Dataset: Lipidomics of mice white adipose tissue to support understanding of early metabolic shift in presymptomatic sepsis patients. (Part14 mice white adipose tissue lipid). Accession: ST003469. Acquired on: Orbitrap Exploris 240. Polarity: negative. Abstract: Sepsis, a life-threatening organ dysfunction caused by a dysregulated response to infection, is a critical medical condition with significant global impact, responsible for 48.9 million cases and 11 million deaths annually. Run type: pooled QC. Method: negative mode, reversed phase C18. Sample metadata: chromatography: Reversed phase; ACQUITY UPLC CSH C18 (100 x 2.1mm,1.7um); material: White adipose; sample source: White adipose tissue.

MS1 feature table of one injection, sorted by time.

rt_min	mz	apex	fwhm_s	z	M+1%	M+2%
8.27	1102.052	6.3e5	8	1	84	67
8.27	1163.106	5.3e5	7	1	99	-
8.28	1092.107	3.6e5	19	-	-	-
8.29	1056.045	8.6e5	7	-	-	-
8.29	1145.092	7.6e5	10	-	-	-
8.29	883.194	7.5e5	10	1	60	-
8.29	1101.050	5.2e5	8	-	-	-
8.29	970.083	4.9e5	7	1	46	-
8.29	920.082	4.5e5	6	-	-	-
8.30	880.195	3.0e6	8	1	84	-
8.30	790.561	2.3e6	10	1	48	15
8.30	875.158	1.7e6	14	-	-	-
8.30	810.566	1.4e6	10	1	55	-
8.30	829.579	1.3e6	15	-	-	-
8.30	1146.096	1.1e6	8	1	88	68
8.30	524.081	1.0e6	8	1	36	-
8.30	1057.043	1.0e6	9	1	53	30
8.30	1055.043	7.4e5	8	-	-	-
8.30	852.573	6.5e5	11	-	-	-
8.30	958.053	6.3e5	8	1	89	98
8.30	969.085	4.2e5	8	-	-	-
8.32	1131.133	7.5e5	8	1	96	94
8.32	597.099	6.0e5	8	1	46	-
8.33	782.494	3.4e5	6	-	-	-
8.34	757.191	9.5e5	8	1	74	56
8.34	876.156	7.2e5	14	-	-	-
8.35	595.098	1.4e6	7	1	50	-
8.35	445.084	9.1e5	9	1	41	-
8.35	877.121	8.5e5	21	-	-	-
8.35	967.174	6.7e5	10	1	78	79
8.35	882.057	4.7e5	10	1	81	-
8.36	902.113	1.8e6	8	1	56	41
8.36	1085.128	1.7e6	9	1	97	96
8.36	793.170	1.0e6	7	1	78	89
8.36	878.123	8.6e5	12	1	71	41
8.36	814.500	7.1e5	10	1	52	-
8.36	722.513	6.4e5	8	1	40	-
8.36	884.053	6.4e5	8	1	62	-
8.37	892.085	1.8e6	9	1	72	87
8.37	1053.152	1.2e6	13	1	62	36
8.37	820.190	6.7e5	7	1	64	56
8.38	937.181	3.4e6	7	1	86	76
8.38	876.470	5.0e5	8	1	50	-
8.39	1046.114	5.0e5	22	1	50	-
8.39	941.168	4.4e5	6	-	-	-
8.39	1068.066	3.6e5	36	-	-	-
8.40	1007.149	1.5e6	10	1	83	-
8.40	803.105	1.2e6	13	1	80	66
8.40	1005.164	4.9e5	7	1	82	-
8.41	929.132	1.3e6	10	1	76	109
8.42	806.104	3.9e5	12	-	-	-
8.44	992.072	1.8e6	8	1	84	75
8.44	984.042	1.2e6	8	1	69	47
8.44	957.152	3.8e5	7	1	94	56
8.45	963.123	7.6e5	8	1	84	71
8.45	934.121	4.8e5	5	-	-	-
8.45	956.152	3.8e5	6	-	-	-
8.46	966.109	4.4e5	23	-	-	-
8.46	962.081	3.7e5	9	-	-	-
8.47	982.043	1.1e6	8	1	94	-
8.48	727.108	1.3e6	12	1	66	53
8.49	817.157	2.3e6	14	1	80	62
8.49	952.052	5.0e5	14	1	81	103
8.52	805.195	7.3e5	16	1	48	24
8.53	808.511	3.9e5	10	-	-	-
8.54	1052.041	6.3e5	11	1	89	-
8.54	1055.038	3.4e5	10	-	-	-
8.56	863.079	3.6e5	19	-	-	-
8.57	953.122	3.6e6	8	1	84	79
8.57	1044.011	5.7e5	16	1	67	50
8.57	936.112	5.6e5	10	1	92	60
8.57	981.117	4.2e5	9	1	79	61
8.58	863.162	1.5e6	7	1	75	71
8.58	1097.086	9.2e5	9	1	86	90
8.58	1116.012	7.3e5	15	1	90	108
8.58	932.156	4.1e5	7	-	-	-
8.58	812.543	4.0e5	9	1	47	-
8.58	853.135	3.7e5	15	1	76	83
8.58	1072.170	3.4e5	8	1	93	67
8.59	1108.980	7.9e5	19	-	-	-
8.59	1027.161	6.1e5	8	1	64	39
8.59	1042.015	4.7e5	16	1	104	-
8.59	1025.162	4.7e5	7	-	-	-
8.59	816.576	3.8e5	12	-	-	-
8.59	933.144	3.3e5	7	-	-	-
8.60	598.505	2.3e6	8	1	42	9
8.60	588.476	9.8e5	8	1	38	-
8.60	1026.165	5.9e5	8	-	-	-
8.60	615.495	5.0e5	8	1	39	-
8.60	1023.091	3.7e5	17	1	102	-
8.61	772.528	8.7e5	12	1	53	17
8.61	552.499	6.3e5	7	1	35	-
8.61	1110.978	4.2e5	19	1	59	33
8.71	722.513	4.6e5	10	1	47	20
8.72	1107.980	1.1e6	19	-	-	-
8.72	1097.954	3.8e5	17	1	72	71
8.73	1105.983	8.1e5	18	1	92	-
8.73	1109.978	7.1e5	18	-	-	-
8.74	567.088	8.8e5	10	1	56	33
8.74	937.182	5.7e5	9	1	81	80
8.74	242.943	3.7e5	69	-	-	-
8.74	979.113	3.6e5	11	-	-	-
8.75	812.582	4.9e5	11	1	45	18
8.76	1007.146	8.1e5	18	1	81	70
8.76	801.126	7.5e5	11	1	75	57
8.76	1018.038	7.3e5	10	1	76	67
8.76	521.082	6.6e5	9	1	47	30
8.76	1144.138	3.3e5	9	1	99	-
8.78	833.189	1.3e6	11	1	77	74
8.78	1026.071	1.1e6	12	1	87	109
8.78	968.086	8.4e5	11	1	77	92
8.78	960.052	5.4e5	11	1	63	43
8.78	978.112	4.5e5	10	-	-	-
8.78	1146.136	4.4e5	10	1	73	-
8.78	854.061	4.2e5	15	1	52	41
8.78	951.167	4.2e5	11	1	51	-
8.78	980.110	3.5e5	9	-	-	-
8.79	714.508	6.2e5	10	1	50	16
8.79	748.528	5.7e5	11	1	49	-
8.79	896.189	5.2e5	11	1	75	72
8.79	958.059	4.6e5	13	1	82	-
8.80	947.181	1.5e6	13	1	82	72
8.80	1037.095	5.6e5	13	1	68	40
8.80	1016.038	5.3e5	11	1	82	-
8.80	881.194	5.1e5	11	1	51	25
8.80	892.176	4.3e5	15	-	-	-
8.80	815.178	3.4e5	11	1	83	-
8.82	869.165	9.6e5	11	1	78	100
8.83	922.076	4.6e5	9	1	77	108
8.84	932.102	5.0e5	8	1	74	68
8.85	891.176	4.5e5	15	-	-	-
8.92	672.497	2.4e6	11	1	40	10
8.92	816.576	7.8e5	13	1	43	13
8.92	764.523	3.4e5	14	1	53	26
8.94	982.044	3.5e5	9	1	93	-
8.95	984.042	4.3e5	9	1	62	46
8.96	1257.997	1.0e6	12	1	82	73
8.96	1255.998	6.7e5	10	1	94	-
8.96	992.072	4.5e5	9	1	83	71
8.97	1266.028	7.1e5	10	1	99	-
8.98	1268.026	1.0e6	10	-	-	-
8.98	931.131	9.4e5	8	1	55	38
8.98	929.132	8.5e5	9	1	76	-
8.98	1247.103	6.3e5	10	1	109	99
8.99	893.155	3.0e6	9	1	80	73
8.99	803.105	1.6e6	9	1	79	66
8.99	1013.088	1.5e6	10	1	95	93
8.99	995.076	1.4e6	11	-	-	-
8.99	1131.134	1.1e6	8	1	105	100
8.99	774.325	7.0e5	8	1	55	103
8.99	967.180	4.3e5	18	-	-	-
8.99	1123.103	3.8e5	9	1	69	60
8.99	784.354	3.7e5	8	-	-	-
9.01	1148.125	4.8e5	9	1	79	92
9.02	1269.026	7.4e5	10	1	76	43
9.02	1199.120	4.2e5	10	1	102	91
9.04	852.470	7.5e5	10	-	-	-
9.04	968.177	4.3e5	15	1	70	-
9.05	920.457	4.1e5	10	1	54	-
9.07	790.500	1.1e6	10	1	48	12
9.08	853.474	3.6e5	9	-	-	-
9.09	889.197	1.2e6	10	-	-	-
9.09	891.196	9.5e5	10	-	-	-
9.09	854.591	8.2e5	10	1	48	21
9.09	1030.159	8.2e5	14	1	46	-
9.09	912.204	5.7e5	10	1	46	-
9.09	981.173	5.0e5	8	1	38	-
9.09	966.190	3.6e5	10	-	-	-
9.10	655.068	5.7e5	9	1	63	-
9.10	935.113	3.9e5	14	-	-	-
9.11	202.079	1.2e6	15	-	-	-
9.11	507.121	4.3e5	12	-	-	-
9.11	203.087	4.1e5	13	-	-	-
9.11	746.119	3.5e5	8	-	-	-
9.12	775.597	1.4e6	10	1	52	12
9.12	461.116	1.0e6	12	1	43	-
9.12	863.162	7.9e5	10	1	83	67
9.12	667.141	6.9e5	14	-	-	-
9.12	1004.133	6.4e5	7	1	60	-
9.12	933.204	5.8e5	10	1	84	92
9.12	892.196	5.5e5	9	-	-	-
9.12	745.119	4.2e5	5	-	-	-
9.12	936.112	3.9e5	13	1	80	50
9.12	981.114	3.8e5	12	1	88	93
9.12	669.140	3.7e5	13	-	-	-
9.14	943.184	3.0e6	10	1	86	107
9.14	970.203	2.5e6	10	1	89	80
9.14	977.171	2.3e6	8	1	86	78
9.14	890.198	1.0e6	10	-	-	-
9.14	747.115	3.4e5	8	-	-	-
9.15	788.581	3.7e5	11	-	-	-
9.15	1199.030	3.4e5	14	1	85	58
9.16	878.591	1.9e6	9	1	55	19
9.16	1071.167	9.3e5	15	1	97	-
9.16	1043.178	4.4e5	13	1	102	-
9.17	953.122	3.4e6	12	1	89	80
9.17	801.126	6.5e5	10	1	73	64
9.17	668.142	4.2e5	14	-	-	-
9.18	1198.029	4.0e5	15	-	-	-
9.18	1114.138	3.5e5	10	-	-	-
